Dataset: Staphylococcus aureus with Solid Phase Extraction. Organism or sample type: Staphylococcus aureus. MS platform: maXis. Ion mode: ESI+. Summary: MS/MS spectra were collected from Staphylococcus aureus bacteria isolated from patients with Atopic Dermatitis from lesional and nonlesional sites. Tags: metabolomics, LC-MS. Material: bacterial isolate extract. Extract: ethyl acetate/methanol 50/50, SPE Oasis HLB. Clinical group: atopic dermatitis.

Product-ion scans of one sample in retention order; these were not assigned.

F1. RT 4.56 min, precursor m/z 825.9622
Medium [8-33%]: m/z 245.891 246.869 303.079 693.941 249.927 601.229 292.911 261.911 314.192 315.880 582.930 777.157 447.871 167.067 469.925 339.899 695.963 241.940 358.895 232.915 245.862
Large [>33%]: m/z 825.964

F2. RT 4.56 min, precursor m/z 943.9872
Small [<8%]: m/z 388.818 338.146 784.671 336.918 215.085 469.238 809.369 364.791 485.726 716.400 906.898 622.037 789.952 206.195 486.868 489.486 489.687
Medium [8-33%]: m/z 155.074 251.134
Large [>33%]: m/z 943.993

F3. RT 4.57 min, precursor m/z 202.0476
Medium [8-33%]: m/z 163.003 183.183
Large [>33%]: m/z 202.049

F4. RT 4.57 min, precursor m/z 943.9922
Small [<8%]: m/z 338.795 768.999 831.371 285.122 782.947 325.387
Medium [8-33%]: m/z 239.111 548.208 206.109 140.068 568.732 480.493 338.900 758.168 571.729
Large [>33%]: m/z 943.994

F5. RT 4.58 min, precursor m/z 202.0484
Medium [8-33%]: m/z 192.883 177.980 140.963
Large [>33%]: m/z 202.051

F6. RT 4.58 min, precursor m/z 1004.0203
Small [<8%]: m/z 934.888 932.500 479.034 701.627
Medium [8-33%]: m/z 944.995 914.743 793.741 141.052 892.475 946.011 661.987 349.916 371.662 890.076 547.978 698.086 945.957 624.267 637.922 919.905 943.846
Large [>33%]: m/z 943.984

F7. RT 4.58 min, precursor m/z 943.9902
Small [<8%]: m/z 644.247 747.312 690.394 360.939 736.148
Medium [8-33%]: m/z 291.071 345.993 174.127 247.113 424.471 800.896 421.345 809.165 407.046 709.325 363.064
Large [>33%]: m/z 943.988

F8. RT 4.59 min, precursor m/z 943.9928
Small [<8%]: m/z 274.147 719.011 642.858 921.089 707.909 626.648 357.919 740.394 912.318
Medium [8-33%]: m/z 436.899 345.185 359.105 837.808 262.034 419.313 682.621 272.947 534.627 747.260 865.964
Large [>33%]: m/z 943.985

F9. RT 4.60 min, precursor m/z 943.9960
Small [<8%]: m/z 737.996 382.147 942.352 241.743 705.122 245.736 905.817 833.372 849.937 229.141 940.484 173.068 651.995
Medium [8-33%]: m/z 341.233 518.182 421.342 622.006 373.175 219.183 566.240
Large [>33%]: m/z 943.999

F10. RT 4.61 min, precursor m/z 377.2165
Small [<8%]: m/z 375.213 331.211 246.023
Medium [8-33%]: m/z 189.968 335.994 278.174 335.168 290.978
Large [>33%]: m/z 377.218

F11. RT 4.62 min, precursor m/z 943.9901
Small [<8%]: m/z 383.114 626.377 399.060 187.021 566.140 363.851 926.870 392.898 588.295 365.271 571.611 457.228 355.153 892.772 362.891 860.510 894.967
Medium [8-33%]: m/z 356.769
Large [>33%]: m/z 943.989

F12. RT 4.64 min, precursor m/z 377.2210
Medium [8-33%]: m/z 321.130 355.185 375.244 375.212 330.071 216.943
Large [>33%]: m/z 377.219

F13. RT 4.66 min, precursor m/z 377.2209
Small [<8%]: m/z 176.145 335.164
Medium [8-33%]: m/z 161.094
Large [>33%]: m/z 377.224

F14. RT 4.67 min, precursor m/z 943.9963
Small [<8%]: m/z 790.000 781.965 861.351 882.834 469.412 881.950 375.033 434.016 86.009 539.140 269.012
Medium [8-33%]: m/z 677.976 674.997 782.036 367.170
Large [>33%]: m/z 943.991

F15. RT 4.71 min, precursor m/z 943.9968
Medium [8-33%]: m/z 441.383 129.057 155.067 245.111 599.375 203.154 199.146 159.073 235.200 279.146 618.420 617.424 325.066 576.225 442.362 605.440 418.749 206.048 217.111 827.821
Large [>33%]: m/z 944.002 423.354

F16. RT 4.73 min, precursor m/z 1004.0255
Small [<8%]: m/z 326.152 943.881 648.793 1000.930 751.119 839.730 432.388
Medium [8-33%]: m/z 944.982 199.099 235.093 243.142 425.210 522.911 636.787 244.102 449.237 590.672
Large [>33%]: m/z 944.003

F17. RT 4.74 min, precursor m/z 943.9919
Small [<8%]: m/z 441.350 610.723 901.976 885.053 233.186 347.159 554.080 599.393 195.171 277.919 635.392 570.155 560.050 607.708 423.726
Medium [8-33%]: m/z 315.245 139.030 185.023 768.476 798.457 153.109
Large [>33%]: m/z 943.987

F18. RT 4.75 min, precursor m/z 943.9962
Small [<8%]: m/z 470.880 648.356 319.947 693.981 657.054
Medium [8-33%]: m/z 885.863 355.904 784.871 726.988 940.231 547.161 901.967 217.192 328.121
Large [>33%]: m/z 943.999

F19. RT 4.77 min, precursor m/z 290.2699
Large [>33%]: m/z 161.133 142.092 258.164 272.266 242.244 249.186

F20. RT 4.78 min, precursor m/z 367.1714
Small [<8%]: m/z 337.204 287.209 167.150
Medium [8-33%]: m/z 295.149 365.190
Large [>33%]: m/z 367.171

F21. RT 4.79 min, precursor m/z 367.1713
Small [<8%]: m/z 178.125 351.034 363.717 365.251
Medium [8-33%]: m/z 159.020 360.262 305.081 262.115 239.090 343.057
Large [>33%]: m/z 367.173

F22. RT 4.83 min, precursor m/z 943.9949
Small [<8%]: m/z 462.776 912.896 173.078 205.091 284.125 509.905 474.358 769.227 339.132 544.900 741.773 921.996 940.018 498.789 486.691 816.451 926.544 778.852 330.045 204.108
Medium [8-33%]: m/z 789.358
Large [>33%]: m/z 943.987

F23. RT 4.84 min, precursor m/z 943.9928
Small [<8%]: m/z 342.033 875.608 807.889
Medium [8-33%]: m/z 155.064 446.262 524.990 790.961 321.107 609.688 902.002 319.938
Large [>33%]: m/z 944.002

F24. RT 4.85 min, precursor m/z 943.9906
Small [<8%]: m/z 762.888 637.911 372.212 854.481 368.879 846.969 898.022 293.035
Medium [8-33%]: m/z 155.035 155.072 534.333 433.961 529.003 575.291 696.950 711.328 923.013 544.659
Large [>33%]: m/z 943.994

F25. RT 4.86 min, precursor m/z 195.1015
Medium [8-33%]: m/z 193.116
Large [>33%]: m/z 195.102

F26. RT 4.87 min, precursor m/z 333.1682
Medium [8-33%]: m/z 273.221 277.103 315.145 308.042 271.077
Large [>33%]: m/z 333.171

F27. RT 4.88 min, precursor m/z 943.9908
Small [<8%]: m/z 581.642 506.332 747.988 355.164 836.958
Medium [8-33%]: m/z 353.226 803.996 691.026 700.932 897.032 173.078 282.854 435.081 452.677 660.711
Large [>33%]: m/z 943.998

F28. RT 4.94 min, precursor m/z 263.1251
Small [<8%]: m/z 90.974 227.179 155.074 259.052 225.878
Large [>33%]: m/z 263.126

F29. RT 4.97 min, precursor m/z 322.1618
Small [<8%]: m/z 263.079 283.270 251.125
Medium [8-33%]: m/z 315.105 281.135 127.086 235.102 82.019
Large [>33%]: m/z 263.127

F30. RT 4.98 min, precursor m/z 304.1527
Small [<8%]: m/z 207.067 304.153
Medium [8-33%]: m/z 264.132
Large [>33%]: m/z 263.126 281.137

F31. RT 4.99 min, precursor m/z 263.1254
Small [<8%]: m/z 95.086 120.048 261.176
Large [>33%]: m/z 263.126

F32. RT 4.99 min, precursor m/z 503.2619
Small [<8%]: m/z 199.138 247.978 342.758 371.757 193.140 465.126 437.970 419.245 500.289 265.135 261.170
Medium [8-33%]: m/z 281.135 264.128
Large [>33%]: m/z 263.126

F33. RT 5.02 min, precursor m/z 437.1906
Small [<8%]: m/z 195.097 380.255 289.032 315.924 434.500 337.030
Medium [8-33%]: m/z 209.154 299.193
Large [>33%]: m/z 437.188

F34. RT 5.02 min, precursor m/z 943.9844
Small [<8%]: m/z 319.214 186.091 306.214 433.942 239.098 390.996 95.087 655.967 922.036 184.166 438.122 542.218 745.356 702.169 884.794 795.870 475.030 726.864 902.021 480.861
Medium [8-33%]: m/z 264.104
Large [>33%]: m/z 943.991

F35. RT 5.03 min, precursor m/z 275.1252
Small [<8%]: m/z 229.927
Medium [8-33%]: m/z 259.126 255.191
Large [>33%]: m/z 275.128

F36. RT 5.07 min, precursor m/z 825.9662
Small [<8%]: m/z 322.929 581.950 704.996 693.988
Medium [8-33%]: m/z 333.922 245.925 266.873 245.946 229.921 693.882 421.909 263.906 355.909 409.173 447.892 337.911 307.885 357.901 339.892 243.897 378.913
Large [>33%]: m/z 825.968

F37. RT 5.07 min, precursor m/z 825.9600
Small [<8%]: m/z 248.154 791.068
Medium [8-33%]: m/z 581.929 419.918 337.895 254.930 471.918 561.932 824.031 254.965 264.884 391.943 442.765 493.352 245.887 554.771 243.904 266.885 360.893 155.071 335.912
Large [>33%]: m/z 825.968

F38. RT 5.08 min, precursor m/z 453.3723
Small [<8%]: m/z 211.196 91.056 142.952 244.190 321.157 386.987 436.356 410.936
Medium [8-33%]: m/z 209.207 227.209 353.057 228.221 119.075
Large [>33%]: m/z 210.185 453.372

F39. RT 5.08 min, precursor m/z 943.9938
Small [<8%]: m/z 866.982 765.346 621.991 941.461 460.086
Medium [8-33%]: m/z 95.050 111.083 591.030 357.051 279.093 514.771 480.024 572.047 907.062 387.086 418.915
Large [>33%]: m/z 944.004

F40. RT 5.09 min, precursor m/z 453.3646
Small [<8%]: m/z 433.220 344.988 419.348 436.356 229.888 437.331 413.263
Medium [8-33%]: m/z 228.207 435.362 324.022 240.923 208.174 418.359 373.141
Large [>33%]: m/z 453.367 210.187 227.205

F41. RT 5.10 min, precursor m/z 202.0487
Medium [8-33%]: m/z 178.972 177.945
Large [>33%]: m/z 202.045

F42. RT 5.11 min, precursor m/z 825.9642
Medium [8-33%]: m/z 342.919 667.090 266.937 419.086 582.918 298.975 251.944 249.012 449.898 585.363 259.908 469.930 263.905 347.175 361.230 630.105 248.180 297.922 539.999 487.296 693.944
Large [>33%]: m/z 825.963

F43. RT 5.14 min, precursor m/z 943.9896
Small [<8%]: m/z 237.949 929.034 112.047 941.245 879.046 891.271 531.267 922.012 712.367
Medium [8-33%]: m/z 187.016 741.957
Large [>33%]: m/z 943.994

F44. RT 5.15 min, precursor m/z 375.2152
Small [<8%]: m/z 194.075 224.825 320.154
Medium [8-33%]: m/z 315.166 353.168 355.189 373.200 317.163 331.216
Large [>33%]: m/z 375.214

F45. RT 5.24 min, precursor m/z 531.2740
Small [<8%]: m/z 113.064 90.873 243.104 411.175 438.142 398.188 236.957 291.120 120.065 262.905 398.058
Medium [8-33%]: m/z 263.125 397.207 133.066 120.094 135.084 286.239 244.113 439.183 437.106
Large [>33%]: m/z 119.086 531.275

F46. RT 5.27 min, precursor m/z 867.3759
Small [<8%]: m/z 644.119 411.208 822.986 502.306 370.886 703.007 455.394 640.415
Medium [8-33%]: m/z 443.883 455.149 332.823 454.193 456.167
Large [>33%]: m/z 453.163

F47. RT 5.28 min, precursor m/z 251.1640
Small [<8%]: m/z 93.079 195.027 133.909
Medium [8-33%]: m/z 195.098 196.116 239.229 206.019
Large [>33%]: m/z 251.164

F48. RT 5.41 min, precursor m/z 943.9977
Small [<8%]: m/z 259.078 618.985 783.949 819.161 628.092
Medium [8-33%]: m/z 534.180 526.776 923.055
Large [>33%]: m/z 943.998

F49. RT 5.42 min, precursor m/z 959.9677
Small [<8%]: m/z 789.980 740.136
Medium [8-33%]: m/z 958.003 498.992 825.967 671.870 468.917 197.129 191.023 470.879 416.192 713.967 542.004 601.974 584.247 421.002 621.315 583.059 499.865
Large [>33%]: m/z 959.970

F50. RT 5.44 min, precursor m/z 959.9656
Small [<8%]: m/z 653.541 844.048 726.125
Medium [8-33%]: m/z 957.972 545.947 254.968 644.044 916.244 919.789 958.018 933.011 575.801 789.996 899.910 298.881 389.223 861.378 635.278 725.940
Large [>33%]: m/z 959.967

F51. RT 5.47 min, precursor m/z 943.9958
Medium [8-33%]: m/z 390.903 902.867 400.791 562.054
Large [>33%]: m/z 437.041 782.699 511.902 258.954 900.929 777.222 637.300 592.867 338.909 583.605 535.083

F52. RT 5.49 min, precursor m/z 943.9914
Small [<8%]: m/z 121.010 843.906 749.901 531.114 893.377 929.059 491.063 881.204 932.730 902.053 905.106
Medium [8-33%]: m/z 561.958 898.989 294.884 485.134 276.976
Large [>33%]: m/z 943.995

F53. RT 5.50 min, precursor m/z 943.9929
Small [<8%]: m/z 715.019 929.115 930.720 941.003
Medium [8-33%]: m/z 286.116 252.013 827.903 478.898 169.023 639.770 761.966
Large [>33%]: m/z 943.988

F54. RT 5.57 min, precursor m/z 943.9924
Small [<8%]: m/z 752.206 670.243 381.016 621.153 665.302 323.144 904.115 698.370 133.968 585.162
Medium [8-33%]: m/z 417.102 828.493 355.178 739.417 589.029 929.208
Large [>33%]: m/z 943.993

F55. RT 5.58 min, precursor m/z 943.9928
Small [<8%]: m/z 314.973 245.071 301.174 556.898 718.235 562.235 118.992 316.103 301.066 675.248 861.005
Medium [8-33%]: m/z 663.358 454.883
Large [>33%]: m/z 943.993

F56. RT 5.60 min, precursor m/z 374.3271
Small [<8%]: m/z 256.243 239.087 263.198 257.238 314.205 354.062
Medium [8-33%]: m/z 255.181 138.123 313.834
Large [>33%]: m/z 374.330 255.231

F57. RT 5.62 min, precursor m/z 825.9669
Small [<8%]: m/z 294.842 155.072 481.934 695.938 716.905 767.156 293.889 776.210 228.881 524.848 335.907 469.911 266.885 541.922
Medium [8-33%]: m/z 447.919 407.938 431.888 765.974 450.883 335.868 336.885
Large [>33%]: m/z 825.969

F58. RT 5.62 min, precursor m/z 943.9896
Small [<8%]: m/z 594.021 637.995 725.429 621.925
Medium [8-33%]: m/z 619.983 485.271 583.170 900.908
Large [>33%]: m/z 943.996

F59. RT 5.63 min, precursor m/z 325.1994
Small [<8%]: m/z 181.041 279.243 238.770 252.831 195.101 183.155
Medium [8-33%]: m/z 191.108 269.102 238.119 285.216 268.132 294.182 210.111 323.120 219.074 225.104 268.865
Large [>33%]: m/z 325.197 209.116 237.111 269.141 293.173

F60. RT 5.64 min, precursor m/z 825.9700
Small [<8%]: m/z 232.915 321.929 469.924 483.821 696.919
Medium [8-33%]: m/z 245.889 335.902 582.910 246.893 337.890 759.925 455.234 229.930 375.909 247.918 284.899 641.824 693.941 213.153 581.896 694.946
Large [>33%]: m/z 825.970

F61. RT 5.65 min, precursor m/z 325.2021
Small [<8%]: m/z 269.282
Medium [8-33%]: m/z 293.181 270.142 165.096 269.134 167.076 238.115 171.120 181.119 153.047 191.106 210.122 281.072 309.140
Large [>33%]: m/z 237.113 209.117 325.201

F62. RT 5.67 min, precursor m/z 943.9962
Medium [8-33%]: m/z 343.036 175.035 520.359 419.146 454.283 865.971 399.864 856.500 727.018 938.846
Large [>33%]: m/z 943.997

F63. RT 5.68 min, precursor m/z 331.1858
Large [>33%]: m/z 306.038 80.947 97.103 249.143 157.108 316.192 272.187 329.241 290.239 107.117
